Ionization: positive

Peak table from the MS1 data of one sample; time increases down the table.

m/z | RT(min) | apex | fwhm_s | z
588.505 | 14.69 | 2.0e1 | 9 | -
543.164 | 14.70 | 4.4e1 | 23 | -
497.286 | 14.70 | 4.3e1 | 6 | -
691.388 | 14.70 | 3.9e1 | 10 | -
987.451 | 14.70 | 3.8e1 | 4 | 1
600.390 | 14.70 | 3.2e1 | 4 | -
580.174 | 14.70 | 1.9e1 | 3 | -
449.237 | 14.71 | 7.0e1 | 8 | -
302.969 | 14.71 | 5.3e1 | 10 | -
520.458 | 14.71 | 2.3e1 | 6 | -
674.381 | 14.71 | 2.1e1 | 4 | -
527.199 | 14.71 | 2.1e1 | 6 | -
383.666 | 14.71 | 2.0e1 | 8 | -
550.492 | 14.71 | 1.7e1 | 3 | -
705.346 | 14.71 | 2.5e1 | 4 | -
618.384 | 14.71 | 2.3e1 | 5 | -
610.563 | 14.71 | 1.4e1 | 4 | -
508.240 | 14.72 | 4.2e1 | 6 | -
291.603 | 14.72 | 3.1e1 | 9 | -
989.456 | 14.72 | 2.6e1 | 5 | 1
304.964 | 14.72 | 2.0e1 | 10 | -
165.993 | 14.72 | 1.8e1 | 6 | -
534.466 | 14.73 | 2.0e1 | 6 | -
113.971 | 14.74 | 1.8e1 | 11 | -
733.382 | 14.75 | 4.8e1 | 6 | -
417.224 | 14.75 | 2.9e1 | 5 | -
552.522 | 14.75 | 2.5e1 | 4 | -
594.545 | 14.75 | 2.5e1 | 5 | -
547.364 | 14.75 | 1.5e1 | 4 | -
454.415 | 14.75 | 1.4e1 | 4 | -
638.617 | 14.75 | 1.3e1 | 5 | -
673.386 | 14.76 | 4.8e1 | 11 | -
641.082 | 14.76 | 2.2e1 | 5 | -
536.477 | 14.76 | 1.8e1 | 7 | -
743.380 | 14.76 | 5.7e1 | 4 | -
243.878 | 14.77 | 4.7e1 | 10 | -
522.473 | 14.77 | 2.6e1 | 8 | -
541.356 | 14.77 | 2.4e1 | 4 | -
496.462 | 14.77 | 2.0e1 | 7 | -
271.586 | 14.77 | 1.7e1 | 4 | -
734.360 | 14.77 | 1.4e1 | 3 | -
449.243 | 14.78 | 5.0e1 | 7 | -
271.090 | 14.78 | 3.2e1 | 6 | -
304.964 | 14.78 | 2.0e1 | 10 | -
728.425 | 14.78 | 1.5e1 | 3 | -
302.964 | 14.79 | 4.4e1 | 4 | -
145.957 | 14.79 | 2.9e1 | 5 | -
468.260 | 14.79 | 2.2e1 | 3 | -
576.500 | 14.80 | 2.8e1 | 5 | -
562.489 | 14.80 | 2.4e1 | 6 | -
506.445 | 14.80 | 2.2e1 | 6 | -
620.579 | 14.80 | 2.1e1 | 4 | -
609.578 | 14.80 | 1.5e1 | 14 | -
482.445 | 14.81 | 2.9e1 | 9 | -
534.473 | 14.81 | 2.5e1 | 7 | -
241.880 | 14.81 | 2.0e1 | 3 | -
633.361 | 14.81 | 2.0e1 | 2 | -
520.449 | 14.82 | 2.6e1 | 4 | -
604.526 | 14.82 | 2.0e1 | 8 | -
590.526 | 14.82 | 1.9e1 | 4 | -
873.443 | 14.82 | 5.8e1 | 5 | -
532.439 | 14.82 | 2.1e1 | 5 | -
616.531 | 14.82 | 1.5e1 | 3 | -
243.882 | 14.83 | 6.3e1 | 6 | -
518.427 | 14.83 | 1.6e1 | 4 | -
538.174 | 14.84 | 2.1e1 | 3 | -
584.563 | 14.84 | 1.4e1 | 5 | -
485.260 | 14.85 | 5.1e1 | 16 | -
537.153 | 14.85 | 3.2e1 | 4 | -
454.204 | 14.85 | 2.8e1 | 8 | -
620.565 | 14.85 | 2.3e1 | 6 | -
492.437 | 14.85 | 1.8e1 | 5 | -
529.212 | 14.85 | 1.4e1 | 5 | -
140.999 | 14.86 | 5.9e1 | 12 | -
352.168 | 14.86 | 3.6e1 | 5 | -
618.541 | 14.86 | 2.6e1 | 8 | -
570.557 | 14.86 | 1.4e1 | 5 | -
682.095 | 14.86 | 1.4e1 | 5 | -
223.982 | 14.87 | 3.4e1 | 7 | -
284.906 | 14.87 | 3.1e1 | 3 | -
552.511 | 14.87 | 2.9e1 | 5 | -
480.420 | 14.87 | 2.1e1 | 4 | -
685.088 | 14.87 | 1.7e1 | 5 | -
634.371 | 14.87 | 1.5e1 | 6 | -
630.534 | 14.87 | 1.4e1 | 3 | -
142.993 | 14.87 | 2.9e1 | 10 | -
610.574 | 14.87 | 2.4e1 | 6 | -
560.479 | 14.87 | 2.1e1 | 3 | -
498.458 | 14.87 | 1.8e1 | 4 | -
141.984 | 14.88 | 7.1e1 | 5 | -
243.878 | 14.88 | 6.2e1 | 4 | -
562.498 | 14.88 | 2.9e1 | 7 | -
165.994 | 14.88 | 2.4e1 | 3 | -
634.574 | 14.88 | 2.1e1 | 5 | -
664.624 | 14.88 | 1.7e1 | 4 | -
504.423 | 14.88 | 1.5e1 | 3 | -
468.249 | 14.88 | 1.4e1 | 7 | -
101.078 | 14.89 | 3.8e1 | 12 | -
617.377 | 14.89 | 3.7e1 | 4 | -
608.576 | 14.89 | 2.7e1 | 7 | -
615.354 | 14.89 | 2.7e1 | 6 | -
101.511 | 14.89 | 1.9e1 | 11 | -
600.373 | 14.90 | 5.0e1 | 4 | -
186.976 | 14.90 | 4.4e1 | 8 | -
302.965 | 14.90 | 4.4e1 | 3 | -
548.480 | 14.90 | 3.0e1 | 10 | -
604.542 | 14.91 | 2.6e1 | 9 | -
138.982 | 14.91 | 2.2e1 | 6 | -
636.598 | 14.91 | 2.2e1 | 4 | -
532.454 | 14.91 | 1.9e1 | 3 | -
588.506 | 14.91 | 1.9e1 | 9 | -
662.626 | 14.91 | 1.5e1 | 4 | -
591.525 | 14.91 | 1.4e1 | 4 | -
100.959 | 14.91 | 1.3e1 | 4 | -
182.965 | 14.92 | 5.2e1 | 8 | -
600.383 | 14.92 | 4.9e1 | 3 | -
508.233 | 14.92 | 4.1e1 | 10 | -
284.901 | 14.92 | 3.8e1 | 3 | -
520.452 | 14.92 | 3.4e1 | 8 | -
286.901 | 14.92 | 1.9e1 | 5 | -
100.963 | 14.93 | 1.4e1 | 4 | -
241.877 | 14.93 | 3.0e1 | 8 | -
117.964 | 14.93 | 2.7e1 | 9 | -
582.553 | 14.93 | 2.2e1 | 9 | -
676.612 | 14.93 | 1.5e1 | 4 | -
599.387 | 14.94 | 4.3e1 | 4 | -
596.567 | 14.94 | 2.5e1 | 7 | -
480.430 | 14.95 | 3.0e1 | 5 | -
381.195 | 14.95 | 2.5e1 | 5 | -
605.543 | 14.95 | 2.1e1 | 5 | -
644.576 | 14.95 | 1.8e1 | 5 | -
672.583 | 14.95 | 1.6e1 | 5 | -
660.592 | 14.96 | 2.5e1 | 7 | -
395.342 | 14.96 | 2.4e1 | 4 | -
484.452 | 14.96 | 1.9e1 | 7 | -
584.556 | 14.96 | 1.7e1 | 3 | -
547.444 | 14.96 | 1.5e1 | 5 | -
485.254 | 14.97 | 3.5e1 | 5 | -
550.499 | 14.97 | 2.9e1 | 9 | -
540.511 | 14.97 | 2.6e1 | 6 | -
642.426 | 14.97 | 2.5e1 | 5 | -
767.412 | 14.97 | 2.0e1 | 4 | -
493.430 | 14.97 | 1.3e1 | 5 | -
335.153 | 14.98 | 5.4e1 | 3 | -
524.492 | 14.98 | 3.0e1 | 5 | -
281.242 | 14.98 | 2.6e1 | 5 | -
574.502 | 14.98 | 2.3e1 | 7 | -
616.523 | 14.98 | 2.2e1 | 3 | -
523.467 | 14.98 | 1.6e1 | 4 | -
145.957 | 14.98 | 3.8e1 | 5 | -
341.146 | 14.98 | 2.8e1 | 6 | -
580.176 | 14.98 | 2.5e1 | 5 | -
182.963 | 14.99 | 6.0e1 | 9 | -
564.514 | 14.99 | 3.3e1 | 3 | -
340.158 | 14.99 | 3.2e1 | 4 | -
101.514 | 14.99 | 2.9e1 | 6 | -
101.016 | 14.99 | 2.2e1 | 7 | -
616.371 | 14.99 | 2.0e1 | 3 | -
581.538 | 14.99 | 1.6e1 | 4 | -
633.593 | 14.99 | 1.5e1 | 5 | -
532.450 | 15.00 | 2.7e1 | 5 | -
334.150 | 15.00 | 2.4e1 | 7 | -
824.496 | 15.00 | 2.4e1 | 6 | -
599.373 | 15.00 | 2.3e1 | 4 | -
588.524 | 15.00 | 2.2e1 | 3 | -
399.373 | 15.00 | 2.1e1 | 4 | -
528.515 | 15.00 | 1.6e1 | 6 | -
522.472 | 15.01 | 5.1e1 | 8 | -
165.992 | 15.01 | 3.9e1 | 11 | -
302.966 | 15.01 | 3.4e1 | 5 | -
606.556 | 15.01 | 3.2e1 | 5 | 1
713.439 | 15.01 | 2.6e1 | 3 | -
100.960 | 15.01 | 2.3e1 | 6 | -
103.963 | 15.01 | 1.5e1 | 8 | -
115.970 | 15.02 | 6.2e1 | 28 | -
508.243 | 15.02 | 4.9e1 | 17 | -
566.527 | 15.02 | 3.8e1 | 12 | -
284.902 | 15.02 | 3.3e1 | 5 | -
568.532 | 15.02 | 3.1e1 | 2 | -
448.229 | 15.02 | 2.4e1 | 5 | -
498.483 | 15.02 | 2.1e1 | 4 | -
611.425 | 15.02 | 2.0e1 | 6 | -
664.630 | 15.02 | 1.4e1 | 4 | -
186.980 | 15.03 | 6.0e1 | 9 | -
548.483 | 15.03 | 3.6e1 | 3 | -
508.251 | 15.04 | 6.3e1 | 9 | -
536.480 | 15.04 | 3.8e1 | 9 | -
141.960 | 15.04 | 3.5e1 | 4 | -
603.371 | 15.04 | 2.6e1 | 4 | -
529.223 | 15.04 | 2.2e1 | 8 | -
632.572 | 15.04 | 2.1e1 | 4 | -
610.224 | 15.04 | 1.9e1 | 4 | -
113.523 | 15.04 | 1.8e1 | 7 | -
224.987 | 15.04 | 1.4e1 | 6 | -
283.274 | 15.04 | 3.1e1 | 6 | -
593.540 | 15.04 | 2.5e1 | 8 | -
644.566 | 15.04 | 2.0e1 | 4 | -
676.627 | 15.04 | 1.7e1 | 4 | -
658.582 | 15.04 | 1.6e1 | 3 | -
125.975 | 15.04 | 1.5e1 | 7 | -
520.460 | 15.05 | 3.2e1 | 7 | -
480.427 | 15.05 | 2.3e1 | 5 | -
577.527 | 15.05 | 2.3e1 | 3 | -
737.428 | 15.05 | 2.1e1 | 7 | -
494.777 | 15.05 | 1.8e1 | 4 | -
579.543 | 15.05 | 1.7e1 | 7 | -
468.423 | 15.05 | 1.5e1 | 3 | -
271.089 | 15.05 | 1.5e1 | 3 | -
619.554 | 15.05 | 1.5e1 | 4 | -
524.484 | 15.06 | 3.7e1 | 4 | -
574.494 | 15.06 | 3.2e1 | 4 | -
554.530 | 15.06 | 2.9e1 | 4 | -
156.993 | 15.06 | 2.3e1 | 4 | -
731.468 | 15.06 | 1.8e1 | 3 | -
573.474 | 15.06 | 1.7e1 | 6 | -
518.438 | 15.06 | 1.7e1 | 5 | -
145.959 | 15.07 | 6.0e1 | 25 | -
594.552 | 15.07 | 3.4e1 | 7 | 1
580.164 | 15.07 | 2.2e1 | 5 | -
600.506 | 15.07 | 2.1e1 | 7 | -
598.544 | 15.07 | 1.9e1 | 4 | -
622.584 | 15.08 | 3.7e1 | 12 | 1
610.589 | 15.08 | 3.0e1 | 5 | -
494.423 | 15.08 | 2.6e1 | 5 | -
154.975 | 15.08 | 1.9e1 | 4 | -
622.236 | 15.08 | 1.7e1 | 4 | -
562.497 | 15.09 | 4.3e1 | 3 | -
578.525 | 15.09 | 4.0e1 | 6 | -
608.567 | 15.09 | 3.8e1 | 8 | -
634.572 | 15.09 | 2.7e1 | 7 | -
620.556 | 15.09 | 2.6e1 | 5 | -
140.960 | 15.09 | 2.2e1 | 3 | -
603.533 | 15.09 | 2.2e1 | 3 | -
733.397 | 15.09 | 5.2e1 | 6 | -
975.485 | 15.09 | 5.1e1 | 3 | -
564.504 | 15.09 | 4.1e1 | 6 | -
138.981 | 15.09 | 3.2e1 | 8 | -
509.447 | 15.09 | 2.1e1 | 3 | -
566.533 | 15.10 | 3.5e1 | 4 | -
146.986 | 15.10 | 1.8e1 | 8 | -
603.362 | 15.10 | 1.8e1 | 4 | -
601.524 | 15.10 | 1.5e1 | 8 | -
144.987 | 15.11 | 5.2e1 | 8 | -
245.878 | 15.11 | 3.9e1 | 7 | -
447.223 | 15.11 | 3.6e1 | 6 | -
114.021 | 15.11 | 3.4e1 | 21 | -
548.489 | 15.11 | 3.4e1 | 6 | -
560.476 | 15.11 | 3.4e1 | 3 | -
554.390 | 15.11 | 2.8e1 | 4 | -
650.595 | 15.11 | 2.6e1 | 5 | -
976.500 | 15.11 | 2.6e1 | 5 | -
730.462 | 15.11 | 1.7e1 | 4 | -
144.984 | 15.12 | 4.7e1 | 10 | -
538.496 | 15.12 | 4.3e1 | 13 | -
245.872 | 15.12 | 3.5e1 | 9 | -
582.557 | 15.12 | 3.2e1 | 8 | -
543.176 | 15.12 | 2.9e1 | 4 | -
646.592 | 15.12 | 2.8e1 | 4 | -
146.981 | 15.12 | 2.1e1 | 6 | -
690.640 | 15.12 | 1.9e1 | 7 | -
631.548 | 15.12 | 1.5e1 | 5 | -
991.435 | 15.12 | 1.4e1 | 4 | -
559.352 | 15.13 | 3.4e1 | 11 | -
574.489 | 15.13 | 2.7e1 | 7 | -
353.250 | 15.13 | 2.4e1 | 4 | -
927.173 | 15.13 | 1.9e1 | 15 | -
617.542 | 15.13 | 1.7e1 | 4 | -
102.133 | 15.13 | 1.6e1 | 11 | -
575.510 | 15.13 | 1.5e1 | 6 | -
224.994 | 15.13 | 1.5e1 | 4 | -
101.015 | 15.14 | 3.6e1 | 16 | -
636.597 | 15.14 | 3.3e1 | 10 | -
100.961 | 15.14 | 2.4e1 | 9 | -
611.591 | 15.14 | 2.0e1 | 6 | -
465.234 | 15.15 | 3.4e1 | 4 | -
543.167 | 15.15 | 2.6e1 | 7 | -
547.467 | 15.15 | 2.0e1 | 12 | -
110.023 | 15.15 | 5.7e1 | 51 | -
145.956 | 15.15 | 5.1e1 | 6 | -
467.240 | 15.15 | 3.4e1 | 4 | -
588.502 | 15.15 | 3.2e1 | 8 | -
540.517 | 15.15 | 3.2e1 | 5 | 1
103.961 | 15.15 | 2.0e1 | 7 | -
331.270 | 15.15 | 1.6e1 | 3 | -
580.173 | 15.15 | 1.6e1 | 3 | -
527.483 | 15.15 | 1.6e1 | 3 | -
494.443 | 15.16 | 3.8e1 | 9 | -
496.455 | 15.16 | 3.2e1 | 4 | -
100.017 | 15.17 | 7.1e1 | 40 | -
536.489 | 15.17 | 5.6e1 | 5 | -
560.480 | 15.17 | 4.0e1 | 3 | -
101.513 | 15.17 | 3.8e1 | 16 | -
548.478 | 15.17 | 3.8e1 | 5 | -
510.373 | 15.17 | 3.1e1 | 3 | -
509.465 | 15.17 | 2.3e1 | 4 | -
186.979 | 15.18 | 7.3e1 | 8 | -
141.962 | 15.18 | 5.9e1 | 5 | -
515.323 | 15.18 | 5.6e1 | 3 | -
471.302 | 15.18 | 4.8e1 | 4 | -
534.466 | 15.18 | 4.2e1 | 7 | -
554.536 | 15.18 | 3.4e1 | 7 | -
117.963 | 15.18 | 2.5e1 | 9 | -
662.607 | 15.18 | 2.3e1 | 3 | -
578.532 | 15.19 | 4.2e1 | 7 | -
524.484 | 15.19 | 4.1e1 | 4 | -
100.965 | 15.19 | 2.5e1 | 7 | -
650.612 | 15.19 | 2.5e1 | 9 | -
113.519 | 15.19 | 1.7e1 | 8 | -
871.430 | 15.20 | 4.1e1 | 7 | -
506.440 | 15.20 | 2.4e1 | 12 | -
684.598 | 15.20 | 1.6e1 | 6 | -
872.453 | 15.20 | 1.5e1 | 5 | -
165.992 | 15.20 | 5.1e1 | 25 | -
634.585 | 15.20 | 4.1e1 | 14 | -
284.901 | 15.20 | 3.7e1 | 12 | -
620.574 | 15.20 | 3.6e1 | 3 | 1
138.984 | 15.20 | 3.1e1 | 4 | -
553.519 | 15.20 | 2.3e1 | 5 | -
510.356 | 15.20 | 2.2e1 | 4 | -
568.536 | 15.21 | 3.4e1 | 6 | -
117.967 | 15.21 | 2.8e1 | 16 | -
581.546 | 15.21 | 1.9e1 | 5 | -
541.523 | 15.21 | 1.9e1 | 5 | -
678.639 | 15.21 | 1.9e1 | 7 | -
686.589 | 15.21 | 1.8e1 | 11 | -
223.985 | 15.22 | 5.1e1 | 21 | -
101.512 | 15.22 | 3.9e1 | 21 | -
604.542 | 15.22 | 3.6e1 | 6 | -
628.526 | 15.22 | 1.9e1 | 4 | -
570.547 | 15.22 | 1.5e1 | 4 | -
508.454 | 15.23 | 4.3e1 | 5 | -
549.489 | 15.23 | 2.6e1 | 7 | -
824.493 | 15.24 | 3.1e1 | 5 | 1
623.596 | 15.24 | 1.6e1 | 4 | -
564.514 | 15.25 | 5.2e1 | 14 | -
606.558 | 15.25 | 4.3e1 | 11 | -
580.537 | 15.25 | 4.1e1 | 2 | -
138.980 | 15.25 | 3.0e1 | 5 | -
799.479 | 15.25 | 2.8e1 | 6 | -
563.498 | 15.25 | 2.7e1 | 5 | -
529.215 | 15.25 | 2.6e1 | 4 | -
478.417 | 15.25 | 2.1e1 | 6 | -
646.585 | 15.26 | 3.5e1 | 6 | -
512.471 | 15.26 | 2.9e1 | 3 | -
537.481 | 15.26 | 2.8e1 | 4 | -
831.449 | 15.26 | 2.5e1 | 4 | -
578.516 | 15.26 | 5.5e1 | 6 | -
550.493 | 15.26 | 4.8e1 | 5 | -
113.970 | 15.26 | 3.7e1 | 4 | -
967.460 | 15.26 | 1.7e1 | 5 | -
559.469 | 15.26 | 1.6e1 | 6 | -
471.300 | 15.27 | 5.9e1 | 6 | -
522.469 | 15.27 | 4.8e1 | 8 | -
534.472 | 15.27 | 4.3e1 | 10 | -
652.639 | 15.27 | 2.5e1 | 4 | -
674.606 | 15.27 | 2.4e1 | 17 | -
506.225 | 15.27 | 1.9e1 | 5 | -
167.987 | 15.27 | 1.5e1 | 2 | -
592.542 | 15.28 | 6.0e1 | 15 | -
676.613 | 15.28 | 2.6e1 | 4 | -
599.342 | 15.28 | 2.3e1 | 3 | -
156.993 | 15.28 | 2.1e1 | 5 | -
605.555 | 15.28 | 2.1e1 | 4 | -
607.566 | 15.28 | 2.0e1 | 4 | -
338.332 | 15.28 | 1.5e1 | 5 | -
113.968 | 15.29 | 3.5e1 | 24 | -
357.286 | 15.29 | 2.6e1 | 4 | -
871.448 | 15.29 | 2.3e1 | 5 | -
241.884 | 15.29 | 2.2e1 | 4 | -
286.895 | 15.29 | 2.0e1 | 4 | -
558.457 | 15.29 | 1.8e1 | 5 | -
684.575 | 15.29 | 1.6e1 | 6 | -
302.967 | 15.29 | 1.4e1 | 4 | -
536.482 | 15.30 | 5.8e1 | 15 | -
186.975 | 15.30 | 5.8e1 | 3 | -
508.240 | 15.30 | 4.3e1 | 4 | -
505.218 | 15.30 | 3.6e1 | 4 | -
616.527 | 15.30 | 3.0e1 | 11 | -
551.500 | 15.30 | 2.9e1 | 5 | -
521.460 | 15.30 | 2.6e1 | 5 | -
672.587 | 15.30 | 2.6e1 | 5 | -
498.464 | 15.30 | 2.5e1 | 3 | -
688.610 | 15.30 | 2.4e1 | 4 | -
509.456 | 15.30 | 1.6e1 | 4 | -
562.494 | 15.31 | 6.6e1 | 15 | -
604.535 | 15.31 | 4.3e1 | 5 | -
554.527 | 15.31 | 3.8e1 | 7 | -
581.535 | 15.31 | 3.2e1 | 13 | -
765.415 | 15.31 | 2.7e1 | 5 | -
586.499 | 15.31 | 2.7e1 | 8 | -
441.291 | 15.31 | 2.6e1 | 4 | -
543.168 | 15.31 | 2.1e1 | 6 | -
589.378 | 15.31 | 1.8e1 | 5 | -
766.428 | 15.31 | 1.7e1 | 3 | -
504.427 | 15.31 | 1.7e1 | 6 | -
594.557 | 15.31 | 5.0e1 | 6 | -
615.215 | 15.31 | 4.8e1 | 3 | -
582.558 | 15.31 | 4.4e1 | 11 | -
265.242 | 15.31 | 2.4e1 | 4 | -
619.560 | 15.31 | 2.4e1 | 5 | -
